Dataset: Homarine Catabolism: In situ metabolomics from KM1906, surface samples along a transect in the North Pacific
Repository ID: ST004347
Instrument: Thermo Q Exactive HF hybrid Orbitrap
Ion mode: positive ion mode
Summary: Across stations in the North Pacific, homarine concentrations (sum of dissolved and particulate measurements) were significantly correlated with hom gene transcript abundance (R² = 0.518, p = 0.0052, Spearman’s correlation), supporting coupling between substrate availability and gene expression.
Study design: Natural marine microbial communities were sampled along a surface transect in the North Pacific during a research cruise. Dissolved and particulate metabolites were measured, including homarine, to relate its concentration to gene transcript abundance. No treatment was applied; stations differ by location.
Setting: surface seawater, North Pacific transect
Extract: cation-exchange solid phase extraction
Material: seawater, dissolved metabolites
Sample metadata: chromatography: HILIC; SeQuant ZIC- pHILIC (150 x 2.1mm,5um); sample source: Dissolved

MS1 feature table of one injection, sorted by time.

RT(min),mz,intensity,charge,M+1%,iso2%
5.01,288.253,1.7e4,-,-,-
5.01,73.040,1.7e4,-,-,-
5.01,104.037,1.6e4,-,-,-
5.01,157.097,1.6e4,-,-,-
5.01,128.144,1.5e4,-,-,-
5.01,293.896,1.5e4,-,-,-
5.01,359.205,1.5e4,-,-,-
5.02,154.119,3.1e4,-,-,-
5.02,228.123,2.3e4,-,-,-
5.02,251.985,2.0e4,-,-,-
5.02,182.118,1.9e4,-,-,-
5.02,165.139,1.9e4,-,-,-
5.02,123.941,1.8e4,-,-,-
5.02,131.163,1.5e4,-,-,-
5.04,285.200,5.0e4,-,-,-
5.04,552.871,2.3e4,-,-,-
5.04,198.149,2.0e4,-,-,-
5.04,385.976,1.8e4,-,-,-
5.04,150.092,1.8e4,-,-,-
5.04,318.301,1.8e4,-,-,-
5.04,275.277,1.7e4,-,-,-
5.04,83.086,1.5e4,-,-,-
5.04,268.154,1.5e4,-,-,-
5.05,447.347,1.7e4,-,-,-
5.07,362.900,2.0e4,-,-,-
5.07,140.011,1.5e4,-,-,-
5.07,211.097,1.5e4,-,-,-
5.07,416.374,1.5e4,-,-,-
5.08,124.039,6.3e4,-,-,-
5.08,148.993,3.5e4,-,-,-
5.08,117.066,2.4e4,-,-,-
5.08,84.045,1.6e4,-,-,-
5.08,200.968,1.5e4,-,-,-
5.10,218.211,1.9e4,-,-,-
5.10,215.045,1.6e4,-,-,-
5.11,469.939,1.6e4,-,-,-
5.11,186.113,1.4e4,-,-,-
5.13,100.040,2.1e4,-,-,-
5.13,489.010,1.9e4,-,-,-
5.13,367.332,1.7e4,-,-,-
5.13,371.327,1.7e4,-,-,-
5.14,105.070,2.0e4,-,-,-
5.14,428.276,1.9e4,-,-,-
5.14,186.088,1.8e4,-,-,-
5.14,275.175,1.8e4,-,-,-
5.14,264.160,1.6e4,-,-,-
5.14,126.075,1.5e4,-,-,-
5.16,82.066,1.5e4,-,-,-
5.16,327.078,1.4e4,-,-,-
5.18,382.877,1.7e4,-,-,-
5.19,319.055,4.3e4,-,-,-
5.19,217.159,1.7e4,-,-,-
5.22,208.935,2.4e4,-,-,-
5.22,96.056,2.1e4,-,-,-
5.22,157.170,1.7e4,-,-,-
5.24,182.109,4.4e4,-,-,-
5.24,438.379,2.6e4,-,-,-
5.24,181.015,2.2e4,-,-,-
5.24,145.097,1.6e4,-,-,-
5.24,192.138,1.5e4,-,-,-
5.25,62.982,1.9e4,-,-,-
5.27,680.481,3.3e4,-,-,-
5.27,340.348,2.3e4,-,-,-
5.27,171.102,1.8e4,-,-,-
5.27,460.269,1.8e4,-,-,-
5.27,217.061,1.8e4,-,-,-
5.28,98.091,3.8e4,-,-,-
5.28,356.280,2.2e4,-,-,-
5.28,262.238,2.2e4,-,-,-
5.28,183.169,1.9e4,-,-,-
5.28,234.134,1.8e4,-,-,-
5.28,241.003,1.5e4,-,-,-
5.30,154.050,2.3e4,-,-,-
5.30,141.509,2.1e4,-,-,-
5.30,213.094,1.8e4,-,-,-
5.30,126.128,1.5e4,-,-,-
5.30,194.997,1.5e4,-,-,-
5.31,208.170,2.4e4,-,-,-
5.31,179.064,2.1e4,-,-,-
5.33,180.096,5.1e4,-,-,-
5.33,198.128,3.4e4,-,-,-
5.33,314.147,2.4e4,-,-,-
5.33,153.127,2.0e4,-,-,-
5.33,193.095,1.7e4,-,-,-
5.34,226.160,6.9e4,-,-,-
5.34,708.512,4.2e4,-,-,-
5.34,151.091,3.9e4,-,-,-
5.34,188.128,2.1e4,-,-,-
5.34,366.373,1.7e4,-,-,-
5.36,187.126,3.7e4,-,-,-
5.36,136.100,3.0e4,-,-,-
5.36,143.107,2.6e4,-,-,-
5.36,166.080,2.5e4,-,-,-
5.36,437.347,1.9e4,-,-,-
5.36,84.081,1.8e4,-,-,-
5.38,98.091,7.2e4,-,-,-
5.38,133.084,4.2e4,-,-,-
5.38,234.185,4.0e4,-,-,-
5.38,164.136,3.3e4,-,-,-
5.38,262.144,2.2e4,-,-,-
5.39,132.066,4.3e4,-,-,-
5.39,148.039,2.1e4,-,-,-
5.39,89.060,2.0e4,-,-,-
5.39,111.081,1.8e4,-,-,-
5.41,208.127,5.0e4,-,-,-
5.41,235.081,3.6e4,-,-,-
5.41,141.509,3.2e4,-,-,-
5.41,105.034,2.9e4,-,-,-
5.41,475.298,2.7e4,-,-,-
5.41,225.066,2.0e4,-,-,-
5.41,227.164,1.6e4,-,-,-
5.44,136.112,2.6e4,-,-,-
5.44,129.102,2.3e4,-,-,-
5.45,206.140,3.5e4,-,-,-
5.45,388.212,3.2e4,-,-,-
5.45,181.108,3.1e4,-,-,-
5.45,239.081,2.6e4,-,-,-
5.48,536.166,3.2e4,-,-,-
5.48,140.143,2.6e4,-,-,-
5.50,134.090,7.1e4,-,-,-
5.50,107.061,4.5e4,-,-,-
5.50,134.118,3.0e4,-,-,-
5.50,141.198,2.5e4,-,-,-
5.50,178.123,2.4e4,-,-,-
5.50,113.071,2.2e4,-,-,-
5.50,170.154,2.1e4,-,-,-
5.50,552.871,1.8e4,-,-,-
5.51,96.056,4.4e4,-,-,-
5.51,97.051,4.2e4,-,-,-
5.51,141.162,4.0e4,-,-,-
5.51,478.865,3.6e4,-,-,-
5.51,120.056,3.3e4,-,-,-
5.51,332.186,3.0e4,-,-,-
5.51,355.368,2.9e4,-,-,-
5.51,288.113,2.5e4,-,-,-
5.51,109.076,2.4e4,-,-,-
5.53,123.056,3.7e4,-,-,-
5.53,113.046,2.2e4,-,-,-
5.54,140.640,6.0e4,-,-,-
5.54,141.510,5.1e4,-,-,-
5.54,229.072,4.0e4,-,-,-
5.54,111.067,3.0e4,-,-,-
5.56,492.324,6.9e4,-,-,-
5.56,159.030,3.7e4,-,-,-
5.56,382.130,3.5e4,-,-,-
5.56,186.953,3.4e4,-,-,-
5.56,137.057,2.6e4,-,-,-
5.56,95.019,2.3e4,-,-,-
5.56,144.927,2.2e4,-,-,-
5.57,212.074,7.3e4,-,-,-
5.57,119.061,7.0e4,-,-,-
5.57,127.050,5.6e4,-,-,-
5.57,219.047,4.6e4,-,-,-
5.57,187.127,3.6e4,-,-,-
5.57,155.118,2.9e4,-,-,-
5.57,198.185,2.6e4,-,-,-
5.57,213.066,2.4e4,-,-,-
5.59,384.359,4.3e4,-,-,-
5.59,304.248,3.6e4,-,-,-
5.59,213.160,3.1e4,-,-,-
5.59,316.189,2.6e4,-,-,-
5.59,256.165,2.2e4,-,-,-
5.60,120.081,6.3e4,-,-,-
5.60,69.045,3.8e4,-,-,-
5.60,113.079,2.1e4,-,-,-
5.62,343.296,6.1e4,-,-,-
5.62,336.326,5.7e4,-,-,-
5.62,286.213,3.3e4,-,-,-
5.62,202.180,3.0e4,-,-,-
5.62,105.034,2.5e4,-,-,-
5.63,220.133,6.9e4,-,-,-
5.65,110.072,3.8e4,-,-,-
5.66,78.035,4.0e4,-,-,-
5.66,181.122,2.4e4,-,-,-
5.68,290.269,5.6e4,-,-,-
5.68,286.117,4.0e4,-,-,-
5.70,140.107,3.8e4,-,-,-
5.71,227.304,4.5e4,-,-,-
5.71,144.069,4.3e4,-,-,-
5.71,355.934,3.5e4,-,-,-
5.71,163.055,3.4e4,-,-,-
5.71,536.166,3.4e4,-,-,-
5.71,360.181,2.0e4,-,-,-
5.73,230.248,6.2e4,-,-,-
5.73,288.290,3.4e4,-,-,-
5.73,225.135,2.9e4,-,-,-
5.74,82.053,4.0e4,-,-,-
5.74,116.053,3.0e4,-,-,-
5.74,163.056,2.8e4,-,-,-
5.76,358.201,6.4e4,-,-,-
5.76,680.481,2.7e4,-,-,-
5.76,108.045,2.6e4,-,-,-
5.76,66.035,2.5e4,-,-,-
5.76,145.079,2.2e4,-,-,-
5.77,144.087,3.7e4,-,-,-
5.77,96.077,3.6e4,-,-,-
5.77,114.105,2.7e4,-,-,-
5.77,156.991,2.7e4,-,-,-
5.79,185.117,2.1e4,-,-,-
5.79,709.516,1.9e4,-,-,-
5.80,129.102,3.1e4,-,-,-
5.80,101.060,2.9e4,-,-,-
5.80,314.147,2.8e4,-,-,-
5.80,339.088,2.7e4,-,-,-
5.82,244.191,6.5e4,-,-,-
5.82,189.114,6.4e4,-,-,-
5.82,141.510,4.6e4,-,-,-
5.82,102.067,4.4e4,-,-,-
5.82,84.058,3.8e4,-,-,-
5.82,141.162,3.6e4,-,-,-
5.82,140.986,3.1e4,-,-,-
5.82,332.186,2.9e4,-,-,-
5.82,398.374,2.8e4,-,-,-
5.83,230.140,6.6e4,-,-,-
5.83,155.118,2.7e4,-,-,-
5.83,153.077,2.5e4,-,-,-
5.85,108.081,4.1e4,-,-,-
5.85,357.099,3.6e4,-,-,-
5.85,147.081,3.0e4,-,-,-
5.85,173.130,2.8e4,-,-,-
5.85,128.107,2.5e4,-,-,-
5.85,209.013,2.3e4,-,-,-
5.85,110.060,2.3e4,-,-,-
5.85,95.019,1.8e4,-,-,-
5.87,167.045,3.6e4,-,-,-
5.87,139.112,2.2e4,-,-,-
5.87,111.117,1.6e4,-,-,-
5.88,164.046,4.6e4,-,-,-
5.88,138.066,3.3e4,-,-,-
5.88,438.379,2.9e4,-,-,-
5.88,213.065,2.4e4,-,-,-
5.88,460.270,2.1e4,-,-,-
5.88,88.022,1.7e4,-,-,-
5.88,170.154,1.7e4,-,-,-
5.90,227.305,2.8e4,-,-,-
5.90,193.134,2.8e4,-,-,-
5.90,243.207,2.4e4,-,-,-
5.90,218.211,2.1e4,-,-,-
5.90,199.049,1.9e4,-,-,-
5.90,343.154,1.7e4,-,-,-
5.91,164.136,3.3e4,-,-,-
5.91,355.935,2.8e4,-,-,-
5.91,127.125,2.5e4,-,-,-
5.91,382.877,2.2e4,-,-,-
5.91,160.133,1.6e4,-,-,-
5.91,165.091,1.5e4,-,-,-
5.93,195.027,6.1e4,-,-,-
5.93,85.051,2.2e4,-,-,-
5.93,198.149,2.1e4,-,-,-
5.93,475.298,2.1e4,-,-,-
5.93,89.060,2.0e4,-,-,-
5.93,416.374,1.8e4,-,-,-
5.93,251.223,1.7e4,-,-,-
5.94,384.146,1.6e4,-,-,-
5.94,394.353,1.5e4,-,-,-
5.96,340.349,1.8e4,-,-,-
5.96,264.159,1.7e4,-,-,-
5.97,334.310,1.8e4,-,-,-
5.97,105.070,1.6e4,-,-,-
5.99,337.330,1.7e4,-,-,-
5.99,262.238,1.6e4,-,-,-
5.99,209.154,1.5e4,-,-,-
6.00,180.102,1.8e4,-,-,-
6.00,437.346,1.6e4,-,-,-
6.00,275.277,1.6e4,-,-,-
6.00,255.075,1.5e4,-,-,-
6.00,428.276,1.4e4,-,-,-
6.03,77.039,2.4e4,-,-,-
6.03,136.112,2.1e4,-,-,-
6.03,552.871,2.0e4,-,-,-
6.03,136.076,1.8e4,-,-,-
6.03,425.267,1.6e4,-,-,-
6.03,216.159,1.5e4,-,-,-
6.05,536.166,2.3e4,-,-,-
6.05,246.243,2.0e4,-,-,-
6.05,68.050,1.9e4,-,-,-
6.06,401.887,2.0e4,-,-,-
6.06,137.107,2.0e4,-,-,-
6.06,533.281,1.7e4,-,-,-
6.06,182.118,1.6e4,-,-,-
6.06,63.064,1.5e4,-,-,-
6.08,140.959,4.4e4,-,-,-
6.08,227.303,2.0e4,-,-,-
6.08,95.019,1.6e4,-,-,-
6.08,183.102,1.5e4,-,-,-
6.10,322.910,2.1e4,-,-,-
6.10,171.102,1.7e4,-,-,-
6.10,115.087,1.6e4,-,-,-
6.11,128.071,1.4e4,-,-,-
6.13,213.114,1.8e4,-,-,-
6.14,227.304,1.6e4,-,-,-
6.14,157.097,1.6e4,-,-,-
6.16,338.056,1.7e4,-,-,-
6.16,73.040,1.5e4,-,-,-
6.16,202.144,1.5e4,-,-,-
6.17,180.982,1.9e4,-,-,-
6.19,258.279,1.6e4,-,-,-
6.19,249.185,1.5e4,-,-,-
6.19,172.133,1.5e4,-,-,-
6.21,142.004,1.6e4,-,-,-
6.21,275.277,1.5e4,-,-,-
6.21,230.085,1.5e4,-,-,-
6.22,225.033,2.4e4,-,-,-
6.22,268.155,1.5e4,-,-,-
6.24,98.091,2.1e4,-,-,-
6.24,137.054,1.8e4,-,-,-
6.24,185.154,1.6e4,-,-,-
6.25,289.249,2.5e4,-,-,-
6.25,227.201,1.8e4,-,-,-
6.25,132.066,1.8e4,-,-,-
6.25,681.484,1.5e4,-,-,-
6.27,227.302,1.9e4,-,-,-
6.27,269.959,1.7e4,-,-,-
6.27,158.097,1.6e4,-,-,-
6.28,306.181,1.6e4,-,-,-
6.28,157.170,1.5e4,-,-,-
6.30,217.061,3.2e4,-,-,-
6.30,262.144,2.8e4,-,-,-
6.30,186.149,2.1e4,-,-,-
6.30,304.285,1.5e4,-,-,-
6.30,416.374,1.5e4,-,-,-
6.31,122.060,1.9e4,-,-,-
6.33,126.055,6.1e4,-,-,-
6.33,136.076,1.9e4,-,-,-
6.34,151.097,2.2e4,-,-,-
6.34,401.887,1.7e4,-,-,-
6.34,432.239,1.6e4,-,-,-
6.34,164.971,1.5e4,-,-,-
6.34,428.276,1.5e4,-,-,-
6.34,160.133,1.5e4,-,-,-
6.38,202.180,2.5e4,-,-,-
6.38,185.154,1.8e4,-,-,-
6.38,340.348,1.7e4,-,-,-
6.38,167.045,1.6e4,-,-,-
6.39,240.142,6.3e4,-,-,-
6.39,124.040,4.4e4,-,-,-
6.39,211.108,3.1e4,-,-,-
6.39,399.394,2.6e4,-,-,-
6.39,282.279,1.6e4,-,-,-
6.39,264.160,1.6e4,-,-,-
6.39,160.023,1.5e4,-,-,-
6.39,158.081,1.4e4,-,-,-
6.42,126.055,6.4e4,-,-,-
6.42,316.285,2.0e4,-,-,-
6.44,315.301,4.5e4,-,-,-
6.45,182.104,7.2e4,-,-,-
6.45,246.243,1.9e4,-,-,-
6.47,188.092,2.1e4,-,-,-
6.47,189.149,1.9e4,-,-,-
6.47,256.059,1.7e4,-,-,-
6.49,148.039,2.2e4,-,-,-
6.49,212.165,1.9e4,-,-,-
6.49,188.032,1.7e4,-,-,-
6.49,168.946,1.6e4,-,-,-
6.49,114.067,1.5e4,-,-,-
6.49,211.097,1.5e4,-,-,-
6.49,114.055,1.5e4,-,-,-
6.50,267.961,1.8e4,-,-,-
6.52,138.049,3.2e4,-,-,-
6.52,160.097,1.7e4,-,-,-
6.52,152.128,1.7e4,-,-,-
6.52,358.234,1.5e4,-,-,-
6.52,130.065,1.5e4,-,-,-
6.52,112.112,1.5e4,-,-,-
6.53,82.066,1.6e4,-,-,-
6.53,356.280,1.5e4,-,-,-
6.53,300.885,1.5e4,-,-,-
6.55,141.066,1.8e4,-,-,-
6.56,360.181,2.4e4,-,-,-
6.58,159.028,3.7e4,-,-,-
6.58,125.096,2.0e4,-,-,-
6.58,322.910,1.7e4,-,-,-
6.58,98.090,1.7e4,-,-,-
6.58,136.062,1.6e4,-,-,-
6.58,275.175,1.5e4,-,-,-
6.61,133.097,2.2e4,-,-,-
6.61,242.045,1.6e4,-,-,-
6.63,125.090,5.2e4,-,-,-
6.63,202.061,2.5e4,-,-,-
6.63,126.075,2.0e4,-,-,-
6.63,205.061,2.0e4,-,-,-
6.63,111.081,1.6e4,-,-,-
6.63,445.165,1.5e4,-,-,-
6.63,115.087,1.4e4,-,-,-
6.64,312.041,6.4e4,-,-,-
6.64,140.034,3.8e4,-,-,-
6.64,244.264,3.0e4,-,-,-
6.64,162.984,1.6e4,-,-,-
6.66,188.128,2.2e4,-,-,-
6.66,382.877,2.0e4,-,-,-
6.66,215.045,1.9e4,-,-,-
6.66,192.138,1.5e4,-,-,-
6.67,245.981,7.2e4,-,-,-
6.67,457.069,2.5e4,-,-,-
6.67,425.267,1.8e4,-,-,-
6.67,284.295,1.6e4,-,-,-
6.67,131.162,1.5e4,-,-,-
6.69,343.154,1.7e4,-,-,-
6.69,278.211,1.5e4,-,-,-
6.70,269.057,3.2e4,-,-,-
